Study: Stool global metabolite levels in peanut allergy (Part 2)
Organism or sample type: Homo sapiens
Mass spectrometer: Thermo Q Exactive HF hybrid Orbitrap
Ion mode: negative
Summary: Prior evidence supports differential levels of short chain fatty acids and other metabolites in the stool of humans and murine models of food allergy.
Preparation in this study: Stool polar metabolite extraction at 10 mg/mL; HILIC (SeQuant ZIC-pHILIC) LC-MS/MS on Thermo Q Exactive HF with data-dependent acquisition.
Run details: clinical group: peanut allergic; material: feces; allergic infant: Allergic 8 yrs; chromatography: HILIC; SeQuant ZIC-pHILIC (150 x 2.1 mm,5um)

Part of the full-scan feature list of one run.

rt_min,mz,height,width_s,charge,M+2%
8.09,335.062,1.6e5,34,1,-
8.09,144.030,1.4e5,14,-,-
8.09,229.108,1.2e5,21,-,-
8.09,138.976,1.1e5,11,-,-
8.09,131.034,1.0e5,17,-,-
8.09,74.993,7.1e4,14,-,-
8.09,94.963,4.1e4,38,-,-
8.09,99.546,3.9e4,16,-,-
8.09,122.024,3.5e4,24,-,-
8.09,155.107,3.4e4,14,-,-
8.11,290.088,9.6e4,17,-,-
8.11,275.077,6.9e4,29,-,-
8.11,94.029,6.7e4,6,-,-
8.11,95.979,6.6e4,27,-,-
8.11,256.083,6.1e4,31,-,-
8.11,463.113,4.9e4,12,-,-
8.11,190.072,4.7e4,22,-,-
8.14,504.245,1.0e5,13,1,-
8.14,454.157,5.4e4,22,-,-
8.14,441.180,4.6e4,10,-,-
8.14,122.065,4.5e4,8,-,-
8.14,176.001,3.9e4,12,-,-
8.14,139.022,3.9e4,5,-,-
8.14,114.935,3.9e4,23,-,-
8.14,323.077,3.7e4,14,-,-
8.14,149.060,3.7e4,10,-,-
8.14,316.151,3.6e4,7,-,-
8.16,274.093,1.6e5,21,-,-
8.16,146.045,1.1e5,18,-,-
8.16,203.056,8.3e4,36,-,-
8.16,115.076,6.7e4,14,-,-
8.16,181.050,6.3e4,18,-,-
8.16,98.024,4.3e4,21,-,-
8.16,276.099,3.9e4,12,-,-
8.18,286.093,1.1e5,23,1,-
8.18,193.017,6.2e4,16,-,-
8.18,301.259,5.8e4,18,-,-
8.18,225.077,5.4e4,19,-,-
8.18,129.055,4.6e4,14,-,-
8.18,74.993,4.3e4,8,-,-
8.18,135.044,3.8e4,23,-,-
8.18,273.088,3.7e4,15,-,-
8.18,176.002,3.7e4,8,-,-
8.21,364.162,7.6e4,15,-,-
8.21,197.045,3.5e4,20,-,-
8.21,189.033,3.4e4,23,-,-
8.23,94.029,9.8e4,15,-,-
8.23,265.057,3.9e4,18,-,-
8.23,233.155,3.3e4,155,-,-
8.26,187.061,1.0e5,41,-,-
8.26,119.034,9.7e4,17,-,-
8.26,219.051,9.0e4,47,-,-
8.26,189.076,6.1e4,33,-,-
8.26,166.957,4.5e4,41,-,-
8.26,128.071,4.3e4,8,-,-
8.26,204.051,4.2e4,18,-,-
8.26,189.034,4.2e4,11,-,-
8.26,89.008,4.0e4,32,-,-
8.26,93.018,3.7e4,7,-,-
8.26,117.019,3.4e4,22,-,-
8.26,239.060,3.4e4,17,-,-
8.28,259.072,1.5e5,15,-,-
8.28,176.056,7.5e4,23,-,-
8.28,193.035,3.4e4,30,-,-
8.30,229.072,2.1e5,17,1,-
8.30,115.076,8.1e4,11,-,-
8.30,96.976,3.7e4,8,-,-
8.30,149.060,3.4e4,8,-,-
8.32,95.979,8.0e4,31,-,-
8.32,175.061,7.2e4,17,-,-
8.32,145.050,4.7e4,20,-,-
8.32,108.049,4.1e4,16,-,-
8.32,405.119,3.9e4,15,-,-
8.32,184.976,3.8e4,14,-,-
8.32,276.073,3.7e4,15,-,-
8.32,487.195,3.5e4,12,-,-
8.32,207.004,3.4e4,15,-,-
8.35,111.019,7.5e4,27,-,-
8.35,230.103,5.2e4,22,-,-
8.35,379.125,3.6e4,44,-,-
8.37,207.051,2.1e5,14,1,-
8.37,96.969,1.3e5,59,-,-
8.37,143.034,6.2e4,24,-,-
8.37,204.087,5.4e4,13,-,-
8.37,200.056,4.6e4,21,-,-
8.37,103.998,3.6e4,14,-,-
8.37,149.060,3.4e4,19,-,-
8.39,260.078,2.0e5,27,1,-
8.39,155.046,8.5e4,12,-,-
8.39,131.034,7.2e4,18,-,-
8.39,90.027,4.0e4,9,-,-
8.39,509.128,3.9e4,14,-,-
8.41,228.099,9.8e4,32,-,-
8.41,113.024,9.1e4,24,-,-
8.41,158.045,8.7e4,23,-,-
8.41,287.125,5.1e4,22,-,-
8.41,175.025,4.5e4,12,-,-
8.41,115.039,4.0e4,32,-,-
8.41,197.082,3.8e4,19,-,-
8.41,406.112,3.3e4,16,-,-
8.44,243.051,9.8e4,12,-,-
8.44,245.139,6.1e4,28,-,-
8.44,209.012,5.8e4,14,-,-
8.44,314.073,4.4e4,35,-,-
8.44,316.088,3.3e4,16,-,-
8.46,201.051,9.4e4,15,-,-
8.46,304.104,6.1e4,19,-,-
8.46,89.039,4.3e4,28,-,-
8.46,446.178,4.2e4,25,-,-
8.46,350.109,4.1e4,19,-,-
8.46,94.996,3.5e4,33,-,-
8.46,105.935,3.4e4,21,-,-
8.46,301.056,3.3e4,29,-,-
8.48,106.040,7.5e4,5,-,-
8.48,120.551,4.5e4,13,-,-
8.51,74.993,6.4e4,22,-,-
8.51,131.034,6.4e4,21,-,-
8.53,283.078,1.6e5,19,-,-
8.53,119.034,5.4e4,19,-,-
8.53,181.086,4.7e4,14,-,-
8.53,100.040,4.4e4,17,-,-
8.53,147.066,4.2e4,12,-,-
8.53,129.055,3.8e4,11,-,-
8.55,189.088,1.3e5,21,-,-
8.55,113.024,8.4e4,10,-,-
8.55,261.062,6.4e4,26,-,-
8.55,253.072,5.5e4,16,-,-
8.55,120.551,4.7e4,14,-,-
8.55,114.935,4.5e4,24,-,-
8.55,135.045,4.2e4,18,-,-
8.55,98.024,3.9e4,26,-,-
8.55,151.058,3.5e4,16,-,-
8.57,170.996,1.9e5,13,-,-
8.57,360.130,6.0e4,50,-,-
8.57,143.034,5.2e4,18,-,-
8.57,198.089,5.2e4,14,-,-
8.57,220.082,5.1e4,32,-,-
8.57,150.992,4.2e4,15,-,-
8.57,151.060,3.9e4,10,-,-
8.57,137.104,3.7e4,14,-,-
8.57,103.998,3.7e4,25,-,-
8.60,149.045,2.1e5,26,-,-
8.60,223.082,1.5e5,38,-,-
8.60,242.078,1.3e5,15,1,-
8.60,71.013,7.1e4,27,-,-
8.60,129.055,4.3e4,12,-,-
8.60,246.098,4.0e4,32,-,-
8.60,124.040,3.8e4,18,-,-
8.60,173.045,3.7e4,37,-,-
8.62,263.077,1.1e5,77,-,-
8.62,115.076,7.8e4,15,-,-
8.62,214.083,7.2e4,17,-,-
8.62,91.039,6.8e4,17,-,-
8.62,147.029,4.4e4,15,-,-
8.62,198.040,4.1e4,14,-,-
8.62,149.060,3.7e4,40,-,-
8.62,142.050,3.7e4,24,-,-
8.64,188.067,1.0e5,12,-,-
8.64,270.109,6.9e4,17,-,-
8.64,424.146,6.2e4,15,-,-
8.64,214.021,5.8e4,15,-,-
8.64,397.186,5.8e4,14,-,-
8.64,100.040,5.2e4,11,-,-
8.64,150.992,4.2e4,14,-,-
8.64,89.008,3.9e4,26,-,-
8.64,333.096,3.8e4,18,-,-
8.67,255.108,9.3e4,17,1,15
8.67,450.161,5.0e4,50,-,-
8.67,176.071,4.6e4,32,-,-
8.67,135.045,4.0e4,20,-,-
8.67,185.045,3.6e4,38,-,-
8.67,98.024,3.6e4,34,-,-
8.69,180.052,8.1e4,18,-,-
8.69,261.134,5.0e4,15,-,-
8.69,384.214,5.0e4,15,-,-
8.69,93.546,4.6e4,11,-,-
8.71,243.062,4.9e4,20,-,-
8.71,129.055,4.6e4,15,-,-
8.71,190.035,4.2e4,15,-,-
8.71,203.067,4.1e4,15,-,-
8.71,92.021,3.9e4,41,-,-
8.71,217.035,3.9e4,23,-,-
8.73,171.041,1.4e5,12,-,-
8.73,172.061,1.1e5,20,-,-
8.73,182.045,9.4e4,16,-,-
8.73,173.056,7.5e4,14,-,-
8.73,157.050,6.0e4,37,-,-
8.73,95.979,5.5e4,12,-,-
8.73,267.108,5.1e4,18,-,-
8.76,210.077,3.9e4,16,-,-
8.78,125.035,6.3e4,12,-,-
8.78,201.088,5.9e4,20,-,-
8.78,193.050,5.0e4,16,2,-
8.78,124.040,4.1e4,11,-,-
8.78,115.039,3.7e4,14,-,-
8.78,103.998,3.3e4,26,-,-
8.80,132.066,3.3e4,10,-,-
8.83,147.029,4.1e4,7,-,-
8.83,203.067,3.4e4,9,-,-
8.85,197.081,9.7e4,16,-,-
8.85,205.071,7.6e4,20,-,-
8.85,278.124,4.3e4,17,-,-
8.85,98.036,4.3e4,14,-,-
8.85,387.108,3.7e4,20,-,-
8.87,204.030,4.6e4,27,-,-
8.87,124.040,3.3e4,12,-,-
8.89,274.141,1.4e5,16,1,-
8.89,87.008,6.8e4,24,-,-
8.89,131.046,3.9e4,12,-,-
8.89,131.034,3.7e4,12,-,-
8.89,90.027,3.6e4,26,-,-
8.91,150.042,8.0e4,16,-,-
8.91,74.993,7.2e4,20,-,-
8.91,115.039,4.2e4,9,-,-
8.91,187.036,3.7e4,15,-,-
8.94,145.061,1.2e5,13,-,-
8.94,96.976,4.3e4,13,-,-
8.96,102.055,7.1e4,13,-,-
8.96,193.097,4.3e4,13,-,-
8.96,168.066,4.2e4,21,-,-
8.98,163.061,2.1e5,15,1,-
8.98,306.119,1.0e5,66,-,-
8.98,243.146,7.7e4,18,-,-
8.98,91.039,6.5e4,27,-,-
8.98,182.057,6.4e4,14,-,-
8.98,239.114,5.3e4,26,-,-
9.00,217.108,9.2e4,15,1,-
9.00,162.077,6.2e4,14,-,-
9.00,171.023,4.6e4,15,-,-
9.00,380.156,4.4e4,21,-,-
9.00,300.120,3.7e4,18,-,-
9.00,219.098,3.7e4,32,-,-
9.02,111.019,1.6e5,22,-,-
9.02,102.055,4.6e4,6,-,-
9.05,179.034,5.9e4,18,-,-
9.07,113.023,4.6e4,20,-,-
9.07,279.072,4.4e4,88,-,-
9.07,103.998,3.8e4,33,-,-
9.07,330.167,3.6e4,40,-,-
9.07,116.093,3.5e4,19,-,-
9.10,294.085,1.0e5,18,-,-
9.10,178.072,4.5e4,13,-,-
9.14,259.072,1.4e5,16,-,-
9.14,219.051,1.0e5,22,-,-
9.14,321.083,8.5e4,58,1,-
9.14,250.072,8.1e4,17,-,-
9.14,117.074,7.5e4,14,-,-
9.14,372.130,4.9e4,41,-,-
9.14,103.039,3.8e4,25,-,-
9.16,119.034,1.3e5,11,-,-
9.16,215.092,1.0e5,40,-,-
9.16,198.077,6.4e4,25,-,-
9.16,91.039,5.5e4,13,-,-
9.16,128.034,5.1e4,26,-,-
9.16,129.055,4.9e4,26,-,-
9.16,131.034,4.4e4,17,-,-
9.19,303.072,1.1e5,18,1,-
9.19,242.067,5.1e4,19,-,-
9.19,90.027,4.5e4,36,-,-
9.19,347.109,3.9e4,16,-,-
9.19,244.094,3.4e4,15,-,-
9.21,155.001,3.7e4,12,-,-
9.21,259.118,3.6e4,27,-,-
9.21,93.018,3.5e4,15,-,-
9.23,282.084,1.3e5,19,1,-
9.23,276.109,6.2e4,27,-,-
9.23,397.161,5.7e4,31,-,-
9.23,327.130,4.9e4,19,-,-
9.26,74.993,9.5e4,21,-,-
9.26,171.029,8.4e4,14,-,-
9.26,174.040,5.2e4,16,-,-
9.26,239.115,4.9e4,21,-,-
9.26,92.021,4.0e4,51,-,-
9.28,259.130,1.3e5,26,-,-
9.28,401.166,8.2e4,19,1,-
9.28,113.023,6.3e4,23,-,-
9.28,166.957,3.7e4,27,-,-
9.30,87.008,1.2e5,56,-,-
9.30,272.078,6.5e4,19,-,-
9.30,201.124,6.5e4,17,-,-
9.30,105.935,4.8e4,19,-,-
9.32,159.102,7.9e4,16,-,-
9.32,165.040,7.3e4,12,-,-
9.32,203.067,5.1e4,33,-,-
9.32,94.996,3.8e4,23,-,-
9.35,275.077,2.0e5,18,1,26
9.35,216.099,1.0e5,17,-,-
9.35,311.098,6.9e4,22,-,-
9.35,95.979,6.6e4,106,-,-
9.35,178.043,4.8e4,24,-,-
9.35,128.035,4.2e4,20,-,-
9.35,213.076,3.9e4,24,-,-
9.35,373.187,3.5e4,13,-,-
9.37,283.068,1.1e5,14,1,-
9.37,365.135,6.8e4,17,-,-
9.39,171.041,1.6e5,12,-,-
9.39,186.077,6.4e4,13,-,-
9.39,91.039,5.4e4,6,-,-
9.39,200.056,4.7e4,27,-,-
9.39,96.976,4.5e4,27,-,-
9.39,176.056,4.4e4,17,-,-
9.39,89.008,4.3e4,50,-,-
9.39,154.062,4.0e4,26,-,-
9.39,98.024,3.3e4,41,-,-
9.41,210.077,6.6e4,14,-,-
9.41,123.901,5.9e4,31,-,-
9.41,176.071,4.8e4,33,-,-
9.41,154.014,4.8e4,20,-,-
9.41,103.998,4.3e4,52,-,-
9.41,149.060,3.3e4,38,-,-
9.43,92.021,4.3e4,38,-,-
9.43,195.087,3.7e4,16,-,-
9.43,185.081,3.6e4,28,-,-
9.43,244.094,3.6e4,20,-,-
9.43,301.056,3.3e4,21,-,-
9.45,187.108,2.1e5,13,1,-
9.45,74.993,1.0e5,19,-,-
9.45,143.034,1.0e5,24,-,-
9.45,314.073,7.2e4,41,-,-
9.48,203.092,7.9e4,12,-,-
9.48,250.093,3.3e4,29,-,-
9.50,131.034,6.3e4,9,-,-
9.50,170.996,5.3e4,15,-,-
9.50,177.077,5.1e4,13,-,-
9.50,268.083,3.3e4,22,-,-
9.52,156.077,1.2e5,16,-,-
9.52,202.048,6.1e4,17,-,-
9.52,365.033,5.1e4,15,-,-
9.52,364.125,4.2e4,17,-,-
9.52,228.124,4.1e4,14,-,-
9.54,316.115,8.5e4,17,-,-
9.54,295.103,6.6e4,37,-,-
9.54,132.029,5.4e4,12,-,-
9.54,151.061,5.4e4,11,-,-
9.54,257.078,4.9e4,17,-,-
9.54,381.028,4.9e4,13,-,-
9.54,96.976,4.1e4,16,-,-
9.54,121.559,3.6e4,11,-,-
9.54,383.025,3.4e4,10,-,-
9.57,218.067,9.2e4,13,-,-
9.57,184.061,6.5e4,16,-,-
9.57,205.083,6.2e4,22,-,-
9.57,226.072,4.5e4,14,-,-
9.57,94.963,4.0e4,47,-,-
9.57,377.109,3.9e4,18,-,-
9.57,257.114,3.9e4,14,-,-
9.57,317.051,3.5e4,16,-,-
9.57,212.075,3.3e4,15,-,-
9.59,200.067,1.9e5,12,-,-
9.59,216.124,1.7e5,12,1,-
9.59,131.034,7.4e4,22,-,-
9.59,449.130,7.3e4,25,-,-
9.59,128.071,4.6e4,9,-,-
9.62,270.098,1.1e5,16,1,-
9.62,246.044,5.6e4,14,-,-
9.62,123.901,5.2e4,16,-,-
9.62,189.090,3.3e4,16,-,-
9.64,415.146,4.5e4,34,-,-
9.64,98.966,3.7e4,28,-,-
9.64,239.103,3.7e4,18,-,-
9.64,240.087,3.5e4,17,-,-
9.66,217.108,1.2e5,9,-,-
9.66,293.088,1.2e5,79,1,-
9.66,111.019,9.0e4,55,-,-
9.66,212.056,6.0e4,22,-,-
9.66,91.039,5.7e4,10,-,-
9.66,157.087,3.3e4,85,-,-
9.66,291.072,3.3e4,76,-,-
9.67,254.067,2.0e5,13,1,-
9.67,325.114,1.6e5,67,-,-
9.67,86.036,9.0e4,9,-,-
9.67,245.114,7.9e4,19,-,-
9.67,258.062,7.8e4,13,-,-
9.67,318.119,5.3e4,20,-,-
9.67,89.039,4.4e4,35,-,-
9.67,240.051,4.2e4,15,-,-
9.67,115.039,4.0e4,26,-,-
9.67,128.035,3.5e4,33,-,-
9.67,114.935,3.4e4,32,-,-
9.70,300.120,4.6e4,18,-,-
9.72,217.046,7.8e4,15,-,-
9.72,147.029,5.6e4,7,-,-
9.72,176.998,5.5e4,6,-,-
9.72,93.000,3.4e4,45,-,-
9.74,501.146,9.0e4,17,1,-
9.74,129.019,6.3e4,7,-,-
9.74,175.072,4.2e4,8,-,-
9.74,117.055,3.8e4,66,-,-
9.74,315.120,3.3e4,14,-,-
9.76,167.021,1.6e5,13,-,-
9.76,85.028,8.3e4,20,-,-
9.76,429.125,5.9e4,16,1,-
9.76,95.979,5.3e4,16,-,-
9.76,274.093,4.4e4,17,-,-
9.76,157.086,3.3e4,13,-,-
9.78,398.130,1.7e5,13,1,-
9.78,245.066,1.6e5,16,-,-
9.78,387.141,1.2e5,17,1,-
9.78,355.088,6.6e4,11,-,-
9.78,166.037,6.1e4,15,-,-
